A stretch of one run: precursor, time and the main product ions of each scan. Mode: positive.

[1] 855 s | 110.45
          MZ         Int.
     58.0642        10000
     62.9275         3257
     59.0720         2610
     80.9723         1455
     55.0525         1268
     93.0433         1024
     65.0362          883
     79.0523          859
     67.0532          853
     77.0371          841
     64.9253          764
     91.0514          617
     65.0396          611
     93.0474          575
     69.0426          567
     66.0317          479
     51.0221          459
     91.0554          423

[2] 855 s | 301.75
          MZ         Int.
     91.0527        10000
    212.2388         5391
    212.2347         4624
     58.0632         3398
    296.2940         1398
     92.0561         1080
    213.2442          894
    296.2892          847
    213.2401          749
    213.2339          609
    164.9210          557
     92.0588          438

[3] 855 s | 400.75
          MZ         Int.
    399.1791        10000
    142.9376         1368
    164.9192          790
    363.3307          565
    318.2679          478
    296.2964          411

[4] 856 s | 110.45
          MZ         Int.
     58.0642        10000
     62.9275         2908
     59.0720         2485
     80.9723         1257
     93.0446         1087
     93.0419          961
     67.0532          956
     55.0525          941
     65.0374          937
     77.0371          876
     79.0523          741
     64.9253          652
     91.0527          528
     91.0554          518
    103.9537          430
     51.0221          420
     69.0438          417

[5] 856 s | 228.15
          MZ         Int.
     93.0677        10000
     55.0525         9673
     79.0536         8530
     77.0383         8472
     91.0514         7920
     81.0683         7378
     57.0684         7339
     91.0567         6714
     91.0540         6626
     79.0511         6333
    119.0822         6162
    105.0687         6104
    111.0409         5850
     69.0695         5752
    121.0620         5542
    133.0983         5366
     67.0532         5278
    107.0464         5249
    224.1255         5225
    165.0526         5117
     95.0869         4941
    120.0570         4690

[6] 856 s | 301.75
          MZ         Int.
     91.0514        10000
    212.2368         5518
    212.2327         4543
    212.2409         3730
     58.0632         3591
     58.0653         3167
    296.2940         1876
     92.0561         1370
    213.2401         1273
    296.3013         1083
     57.0684         1033
    213.2360          977
    213.2442          819
    164.9192          664
     92.0615          645
    164.9228          586
     57.0663          530
    213.2319          475
     57.0716          452
    297.2953          443
    161.0927          403

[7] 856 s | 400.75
          MZ         Int.
    399.1763        10000
    142.9393         1610
    142.9359         1355
    164.9192          755
    126.0535          638
    296.2940          582
    318.2779          516
    363.3361          511
    363.3307          479
    318.2679          450
    318.2729          408

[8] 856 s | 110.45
          MZ         Int.
     58.0643        10000
     59.0720         2783
     62.9276         2478
     80.9723         1115
     93.0447         1020
     77.0371          947
     55.0535          853
     67.0521          784
     65.0374          726
     64.9265          699
     79.0536          571
     80.9761          431
     55.0556          421
     91.0554          421
     69.0426          411

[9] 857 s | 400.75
          MZ         Int.
    399.1792        10000
    142.9376         1383
    363.3335          817
    399.2044          541
    318.2704          535
    164.9192          524
    296.2917          457
    126.0520          406

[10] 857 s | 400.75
          MZ         Int.
    399.1764        10000
    142.9376         1392
    296.2941          815
    363.3335          768
    318.2755          690
    126.0520          659
    164.9192          622

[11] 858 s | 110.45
          MZ         Int.
     58.0642        10000
     59.0719         2698
     62.9275         2637
     55.0535         1208
     80.9722         1065
     93.0419         1011
     55.0514          921
     67.0520          803
     77.0371          798
     64.9265          781
     65.0374          764
     93.0460          681
     79.0510          629
     91.0513          602
     65.0351          568
     79.0536          566
     66.0329          439
     77.0408          438
     51.0221          402

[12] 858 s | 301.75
          MZ         Int.
     91.0527        10000
    296.2963         7651
    212.2387         5503
     58.0631         4148
    212.2428         3875
    212.2326         3752
    297.2975         1810
    296.3084         1639
     57.0673         1305
    297.2879         1248
    164.9155         1213
    297.2927         1191
    297.3048         1006
    213.2379          971
    164.9227          927
     57.0705          875
    147.0416          857
    213.2441          826
    297.2395          734
     71.0836          725
    164.9281          716
     95.0855          646

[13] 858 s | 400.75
          MZ         Int.
    399.1790        10000
    142.9375         1351
    363.3386          892
    318.2727          683
    296.2939          670
    126.0503          498
    164.9209          493

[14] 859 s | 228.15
          MZ         Int.
     93.0690        10000
     91.0527         8721
     77.0371         7954
     55.0514         6919
     57.0684         6831
     55.0535         6807
     67.0532         5317
    121.0604         5112
     79.0523         4973
     79.0560         4785
    119.0822         4724
    105.0673         4595
     58.0642         4448
     81.0670         4248
     95.0882         4102
     79.0498         4067
    224.1296         4041
    111.0408         4033
    155.0689         4006
    120.0523         3999
    145.0973         3938
    165.0525         3911

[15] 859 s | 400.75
          MZ         Int.
    399.1818        10000
    142.9359         1312
    363.3306         1134
    363.3413          996
    296.2963          792
    318.2803          735
    164.9209          695
    126.0487          500
    399.2042          463

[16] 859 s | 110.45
          MZ         Int.
     58.0643        10000
     62.9276         2712
     59.0720         2421
     55.0535         1071
     77.0371         1027
     80.9723         1006
     91.0527          867
     65.0374          831
     67.0521          827
     93.0447          811
     79.0536          735
     64.9265          724
     65.0351          624
     51.0221          431

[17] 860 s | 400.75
          MZ         Int.
    399.1765        10000
    142.9360         1859
    363.3335         1299
    318.2730         1282
    164.9210         1067
    126.0520         1008
    296.2893          768
    364.3403          746
    319.2179          476
    389.2651          451

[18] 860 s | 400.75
          MZ         Int.
    399.1793        10000
    363.3335         2253
    142.9360         2192
    126.0520         1812
    164.9210         1562
    318.2755         1390
    296.2941         1235
    319.2229          889
    327.0760          847
    283.2663          649
    395.2400          634
    180.8970          604
    328.0796          580
    393.2192          514

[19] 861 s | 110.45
          MZ         Int.
     58.0642        10000
     62.9275         2720
     59.0720         2460
     55.0525         1048
     80.9735          923
     65.0374          863
     80.9710          845
     67.0532          806
     77.0359          678
     93.0446          676
     67.0509          651
     79.0523          646
     93.0419          623
     64.9265          605
     91.0514          471
     51.0221          467
     62.9621          437
     66.0340          403

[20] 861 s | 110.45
          MZ         Int.
     58.0642        10000
     62.9275         2827
     59.0709         2336
     55.0535         1107
     80.9723         1077
     93.0419          895
     93.0446          844
     65.0374          749
     77.0371          730
     67.0521          677
     64.9265          666
     79.0548          569
     59.0676          517
     77.0408          458
     91.0527          458
     79.0511          430
     51.0221          424

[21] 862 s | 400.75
          MZ         Int.
    399.1735        10000
    164.9192         3196
    142.9342         1870
    296.2892         1512
    395.2426         1373
    318.2829         1238
    363.3307         1223
    180.8913         1207
    327.0860         1145
    327.0759         1119
    126.0504         1083
    283.2686         1026
    372.3474         1000
    186.9068          979
    389.2595          787

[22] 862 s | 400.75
          MZ         Int.
    399.1819        10000
    164.9192         5952
    399.1679         5200
    395.2286         4905
    399.1987         4048
    395.2370         3376
    395.2454         3059
    372.3392         2223
    399.1623         2201
    142.9359         2125
    142.9326         2057
    296.2964         1952
    180.8970         1627
    363.3334         1598
    395.2593         1477
    126.0488         1470
    180.8894         1462
    363.3387         1417
    372.3500         1401
    385.2318         1372
    318.2779         1364
    311.2917         1356

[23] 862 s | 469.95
          MZ         Int.
    164.9192        10000
    164.9228         9531
    441.2963         5806
    448.2685         5215
    459.1887         4519
    164.9282         4336
    180.8932         4028
    437.3213         3948
    448.2626         3823
    455.3163         3621
    184.8856         3538
    439.2139         3457
    448.2774         3333
    439.2021         3293
    443.2005         3210
    306.8494         3169
    437.3066         3108
    441.2904         3108
    441.3052         3005
    459.1706         2944
    461.2486         2903
    186.9125         2803

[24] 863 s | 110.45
          MZ         Int.
     58.0642        10000
     62.9275         3252
     59.0709         3135
     59.0730         2615
     55.0535         1737
     80.9710          914
     67.0532          905
     65.0385          872
     77.0371          845
     93.0433          829
     64.9265          802
     79.0511          642
     91.0527          565
     51.0221          553
     79.0561          414

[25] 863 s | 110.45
          MZ         Int.
     58.0642        10000
     59.0720         2642
     62.9275         2561
     80.9723         1129
     55.0525          988
     77.0371          923
     67.0520          906
     93.0433          844
     79.0523          831
     65.0374          757
     93.0460          678
     91.0514          592
     64.9253          553
     51.0211          448

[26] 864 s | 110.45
          MZ         Int.
     58.0642        10000
     62.9275         2343
     59.0709         2239
     93.0433         1144
     80.9710         1105
     67.0532          908
     55.0525          850
     65.0362          807
     77.0371          750
     79.0523          707
     64.9253          695
     79.0561          518
     66.0329          477
     91.0514          458

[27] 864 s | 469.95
          MZ         Int.
    164.9210        10000
    164.9155         6978
    164.9264         6748
    451.2069         5410
    306.8543         5298
    448.2685         5200
    448.2774         4417
    451.2158         4417
    441.3022         4282
    448.2953         4053
    338.8096         3843
    455.3073         3767
    164.9300         3708
    180.8894         3652
    452.2094         3442
    164.9101         3384
    306.8445         3289
    459.1736         3269
    306.8494         3250
    455.3163         3232
    441.3081         3154
    459.1676         3154

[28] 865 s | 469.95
          MZ         Int.
    164.9191        10000
    164.9263         7070
    451.2157         4727
    459.1856         3647
    451.2038         3506
    451.2097         3367
    448.2625         3015
    149.0212         2903
    448.2773         2776
    180.8931         2693
    306.8542         2566
    306.8592         2427
    441.2903         2384
    455.3222         2384
    135.0782         2371
    443.2063         2216
    455.3162         2188
    465.2579         2188
    184.8875         2174
    306.8444         2103
    467.2798         2103
    459.1735         2090

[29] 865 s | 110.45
          MZ         Int.
     58.0642        10000
     59.0719         2632
     62.9275         2605
     55.0525         1163
     80.9710         1061
     93.0419          905
     80.9735          902
     64.9265          793
     67.0520          774
     77.0371          749
     65.0374          656
     79.0536          638
     77.0396          555
     93.0473          547
     91.0513          437
     51.0211          429

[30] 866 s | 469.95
          MZ         Int.
    164.9191        10000
    164.9227         9365
    164.9155         8418
    451.2127         8203
    441.2933         6465
    448.2684         6025
    451.2247         5850
    451.2008         5674
    451.2068         5176
    441.3021         5059
    149.0177         4209
    451.1919         4150
    452.2093         3630
    455.3073         3630
    441.2815         3591
    455.3192         3474
    459.1795         3438
    439.2638         3225
    180.8913         3206
    149.0229         3127
    164.9281         3127
    306.8469         3127

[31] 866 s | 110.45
          MZ         Int.
     58.0642        10000
     62.9275         2588
     59.0730         2316
     59.0708         2184
     80.9722         1019
     77.0371          919
     55.0525          856
     93.0446          831
     67.0532          784
     65.0373          699
     64.9264          495
     91.0513          477
     79.0510          476
     79.0535          452
     51.0221          410

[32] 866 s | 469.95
          MZ         Int.
    451.2126        10000
    164.9191         6685
    448.2624         3926
    180.8950         3467
    459.1734         3425
    452.2151         3286
    441.2932         3259
    453.2247         2607
    322.8218         2539
    455.3101         2524
    306.8566         2316
    449.2764         2233
    186.9086         2219
    443.2091         2191
    455.2292         2163
    439.2048         1942

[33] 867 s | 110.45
          MZ         Int.
     58.0642        10000
     59.0719         2905
     62.9275         2747
     55.0525         1077
     93.0432          872
     80.9710          847
     77.0371          827
     65.0362          704
     67.0520          688
     79.0535          643
     64.9253          607
     77.0346          498
     66.0317          451
     91.0513          404

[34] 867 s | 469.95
          MZ         Int.
    451.2096        10000
    164.9209         4316
    452.2151         3181
    180.8931         2571
    455.3191         2502
    306.8566         2328
    443.2091         2302
    441.2991         2231
    448.2683         1814
    459.1764         1526
    449.2824         1499
    441.2195         1412
    465.2881         1360
    328.8502         1334
    322.8370         1307
    449.2705         1282
    400.9816         1273
    442.3023         1247
    453.2277         1221
    338.7965         1194
    441.7946         1194

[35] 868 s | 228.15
          MZ         Int.
     93.0690        10000
     77.0383         9639
     57.0684         9233
     77.0358         9233
     55.0525         8257
    107.0464         7852
     91.0527         7593
     79.0523         6777
    107.0493         6084
     91.0500         5947
    105.0687         5386
    135.0798         5156
    119.0822         4973
    111.0438         4949
     98.9821         4863
     81.0683         4785
     93.0731         4734
    120.0569         4697
    215.1239         4587
    119.0853         4458
    109.0983         4448
    121.0619         4241

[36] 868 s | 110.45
          MZ         Int.
     58.0642        10000
     62.9275         2512
     59.0719         2394
     55.0525         1115
     93.0433          900
     80.9710          839
     65.0374          834
     80.9748          665
     67.0532          654
     64.9253          646
     77.0383          565
     67.0509          502
     77.0408          467
     91.0513          455
     79.0523          445

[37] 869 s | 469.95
          MZ         Int.
    451.2097        10000
    451.2037         7109
    451.1948         4028
    164.9209         3625
    452.2182         3257
    452.2062         2903
    451.2276         2568
    164.9245         2422
    452.2003         1444
    448.2743         1277
    441.2962         1199
    452.1943         1164
    443.2151         1144
    453.2128         1125
    180.8912         1022
    448.2595          972
    459.1825          948
    441.2903          899
    180.8875          894
    459.1765          889
    437.2125          869
    455.3192          869

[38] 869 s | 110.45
          MZ         Int.
     58.0643        10000
     62.9276         3293
     59.0720         2502
     55.0525         1064
     93.0434         1038
     80.9723          995
     65.0374          842
     67.0521          801
     77.0384          782
     64.9254          781
     79.0524          699
     59.0666          507
     66.0318          505
     69.0427          493
     93.0393          461
     51.0221          446
    103.9552          445
     91.0528          443

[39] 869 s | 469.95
          MZ         Int.
    451.2102        10000
    451.2162         9258
    451.2221         4966
    164.9193         4717
    452.2157         3357
    451.2281         3223
    452.2216         2688
    448.2748         2517
    452.2067         2283
    164.9157         2275
    164.9229         2200
    448.2659         1704
    180.8914         1481
    164.9265         1437
    459.1770         1437
    455.3137         1425
    441.2967         1385
    459.1710         1385
    149.0213         1328
    459.2522         1246
    441.2849         1234
    306.8521         1202

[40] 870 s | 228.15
          MZ         Int.
     57.0695        10000
     93.0691         9492
     55.0525         8403
     91.0541         8218
     91.0501         7095
     77.0372         6548
     83.0483         5879
    107.0465         5693
    155.0708         5557
     79.0536         4531
     55.0546         4404
    105.0688         4290
    105.0717         4265
     58.0653         4258
    120.0540         4128
     79.0499         4097
    107.0828         4041
    120.0571         4016
    119.0471         3992
     69.0672         3918
     81.0684         3799
     67.0509         3774

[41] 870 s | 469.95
          MZ         Int.
    451.2072        10000
    451.1953         5259
    452.2067         4863
    451.2251         3757
    164.9229         3484
    452.2007         2681
    452.2186         2456
    164.9139         2413
    452.2246         1689
    459.1740         1562
    164.9265         1484
    455.3077         1450
    441.2849         1302
    449.2740         1281
    459.1860         1252
    448.2689         1238
    441.2996         1232
    448.2807         1232
    448.2629         1218
    149.0213         1210
    180.8971         1196
    443.1949         1196

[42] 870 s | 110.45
          MZ         Int.
     58.0643        10000
     62.9276         2878
     59.0720         2512
     80.9723         1453
     55.0536         1201
     67.0532         1124
     77.0371          968
     80.9698          894
     65.0374          876
     93.0433          858
     59.0677          724
     51.0221          704
     79.0549          682
     77.0396          682
     79.0524          668
     64.9254          651
     91.0527          552
     66.0329          457
     91.0501          430

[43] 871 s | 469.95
          MZ         Int.
    451.2071        10000
    451.2161         8218
    451.2250         4219
    164.9174         3677
    164.9211         3462
    451.2310         2700
    459.1769         2291
    448.2658         1929
    452.2126         1915
    452.2036         1869
    448.2717         1654
    441.2995         1406
    448.2569         1373
    452.2305         1346
    455.3166         1326
    457.3498         1326
    465.2643         1326
    443.2037         1285
    149.0247         1239
    452.2185         1232
    453.2221         1172
    455.3076         1172

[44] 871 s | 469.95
          MZ         Int.
    451.2101        10000
    451.1982         6084
    164.9174         4480
    164.9247         2605
    452.2155         2590
    452.2096         2460
    452.2245         2452
    164.9283         2301
    451.2280         2186
    448.2806         1921
    452.2006         1913
    441.2877         1792
    451.2369         1556
    448.2628         1450
     98.9794         1443
    459.1709         1436
    306.8594         1420
    459.1769         1375
    443.2007         1344
    452.3141         1344
    455.3225         1337
    449.2620         1313

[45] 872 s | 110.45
          MZ         Int.
     58.0642        10000
     59.0719         2469
     62.9286         2445
     80.9710         1277
     80.9735         1082
     55.0535          992
     93.0432          937
     65.0373          753
     67.0532          742
     77.0358          728
     77.0383          715
     67.0555          513
     64.9264          487
     79.0523          438

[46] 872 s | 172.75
          MZ         Int.
     67.0532        10000
     55.0535         6953
    107.0464         3630
     77.0371         2998
     91.0527         2971
     81.0708         2922
    135.0406         2832
     62.9286         2729
     70.0623         2729
     70.0647         2693
    135.0455         2595
     62.9264         2578
     57.0694         2573
    109.0997         2469
     81.0683         2216
     70.0670         2142
     79.0510         2070
    132.0993         2012
     64.9253         1989
     95.0827         1971
    105.0687         1841
     79.0548         1677

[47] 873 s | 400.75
          MZ         Int.
     98.9821        10000
    164.9191         5620
    164.9245         4832
    164.9155         4133
    399.1789         2834
    386.9307         2769
    399.1845         2598
    208.9487         2457
    399.1733         2429
    372.3390         2411
    180.8874         2317
    327.0833         1949
    327.0732         1864
    399.1677         1732
     73.0439         1686
    283.2590         1676
    392.3257         1620
    208.9548         1582
    180.8931         1554
    283.2661         1526
    186.9086         1478
    186.9124         1478

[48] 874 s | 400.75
          MZ         Int.
     98.9849        10000
     98.9821         7837
    164.9191         4258
    399.1761         3506
    164.9245         3276
    164.9155         3193
    121.1021         2294
    399.1705         2219
    208.9548         1965
    327.0884         1965
    372.3418         1875
    170.0732         1736
    283.2685         1736
    372.3499         1729
    399.1958         1687
    180.8912         1597
    399.1621         1589
    354.3293         1532
    327.0732         1499
    170.0769         1458
    186.9144         1400
    327.0808         1400

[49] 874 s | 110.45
          MZ         Int.
     58.0642        10000
     59.0719         3220
     62.9286         2991
     80.9709         1538
     55.0535         1166
     55.0514         1128
     93.0432          994
     65.0373          943
     67.0531          872
     77.0383          780
     65.0396          710
     67.0508          638
     64.9264          623
     91.0526          540
     79.0510          520
     79.0535          516
     66.0328          428
     79.0560          414

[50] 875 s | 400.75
          MZ         Int.
     98.9835        10000
     98.9793         8784
    164.9154         5513
    164.9190         4946
    399.1760         3447
    399.1647         2289
    399.1844         2289
    208.9506         2142
    152.0697         2094
    186.9085         1918
    372.3497         1888
    283.2613         1851
    385.2397         1792
    208.9547         1772
    372.3416         1753
    385.2259         1724
    170.0805         1704
    184.8854         1665
    208.9588         1665
    283.2660         1626
    327.0857         1616
    354.3398         1616

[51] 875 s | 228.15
          MZ         Int.
     77.0358        10000
     93.0662        10000
     91.0526         9922
     55.0524         8862
     77.0383         7930
    120.0553         7773
    107.0464         7490
     79.0523         7153
     98.9807         7031
    155.0671         6924
    121.0634         6875
     57.0694         6655
     81.0682         6226
     79.0548         6074
     98.9835         5806
     57.0662         5576
    165.0524         5566
    215.1218         5464
    155.0706         5415
     95.0827         5034
    105.0687         4775
     67.0520         4695

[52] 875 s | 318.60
          MZ         Int.
     98.9835        10000
     74.9980         1642
    161.0961         1288
    312.3648         1256
    186.9085         1065
    161.0908         1002
     89.0571          964
    312.3574          932
    164.9154          894
     55.0514          869
     72.0419          869
    154.1280          869
    154.1193          862
    154.1211          862
    312.3276          862
    312.3499          862
    314.2881          862
    315.1747          862
     55.0556          691
     57.0694          691
     69.0659          691
     72.0467          691

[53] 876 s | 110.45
          MZ         Int.
     58.0642        10000
     62.9286         2678
     59.0719         2661
     55.0524         1602
     80.9734         1559
     77.0382         1097
     67.0531         1091
     93.0432          917
     64.9253          871
     65.0373          867
     79.0522          775
     91.0526          647
     66.0339          473
     79.0497          462

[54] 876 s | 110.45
          MZ         Int.
     58.0642        10000
     62.9286         2795
     59.0719         2173
     80.9722         1214
     55.0535          984
     67.0531          959
     93.0432          847
     77.0370          784
     65.0373          762
     79.0535          670
     64.9264          666
     79.0510          652
     64.9287          540
     67.0508          451
     93.0472          445
     91.0512          410
     91.0553          404

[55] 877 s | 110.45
          MZ         Int.
     58.0642        10000
     62.9275         3489
     59.0719         3059
     80.9722         1542
     55.0535         1277
     65.0373         1060
     77.0370         1030
     93.0432         1021
     67.0520          893
     64.9264          750
     93.0405          711
     77.0395          692
     91.0513          607
     79.0523          581
     66.0317          521
     51.0221          506
     79.0548          457
     62.9620          450
     69.0682          446
     69.0437          440

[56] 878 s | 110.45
          MZ         Int.
     58.0642        10000
     62.9286         2454
     59.0719         2429
     55.0524         1327
     80.9734         1173
     79.0535          933
     67.0520          923
     93.0432          880
     65.0362          784
     77.0370          757
     91.0526          648
     64.9264          620
     65.0384          610
     66.0317          566
     51.0220          549
     69.0437          498
     91.0553          491
    103.9521          427

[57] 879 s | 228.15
          MZ         Int.
     55.0524        10000
     81.0682         8755
     93.0676         8584
     91.0553         8057
     77.0370         7808
     55.0545         7612
     91.0513         7310
     79.0522         6592
    149.0210         6431
     67.0531         5127
     57.0683         5029
     98.9848         4568
     58.0652         4480
    111.0408         4399
    105.0686         4275
    107.0478         4077
     98.9820         4026
    165.0524         3855
    111.0452         3811
    155.0688         3784
     83.0494         3757
    105.0658         3757

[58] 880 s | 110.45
          MZ         Int.
     58.0642        10000
     59.0730         3054
     62.9275         2656
     67.0531         1208
     55.0524         1183
     55.0545         1144
     80.9747         1032
     80.9709         1016
     77.0370          964
     65.0373          877
     93.0432          833
     79.0522          770
     91.0526          742
     64.9264          724
     77.0395          710
     51.0210          490

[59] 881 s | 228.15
          MZ         Int.
     77.0358        10000
     93.0676         9229
     57.0694         6997
     79.0522         6885
     55.0545         6855
     55.0524         6416
     77.0395         5820
     79.0547         5728
     91.0512         5615
    107.0449         5513
    149.0227         5264
    119.0453         4783
    105.0672         4663
     95.0827         4631
    149.0193         4495
     95.0854         4219
    159.1137         4011
    195.1129         3994
    215.1237         3994
    111.0422         3916
    224.1294         3860
     58.0652         3853

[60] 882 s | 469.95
          MZ         Int.
    451.2030        10000
    164.9188         6182
    459.1788         5684
    443.1996         5308
    452.2115         3765
    448.2677         2357
    441.2867         2163
    180.8947         1969
    460.1841         1887
    371.1746         1857
    455.3185         1796
    306.8513         1786
    456.3195         1552
    461.1814         1521
    186.9102         1398
    463.1793         1398

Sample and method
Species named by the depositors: Water
Material: drinking water passive sampler extract
Method: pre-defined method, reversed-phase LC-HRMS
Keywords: Network
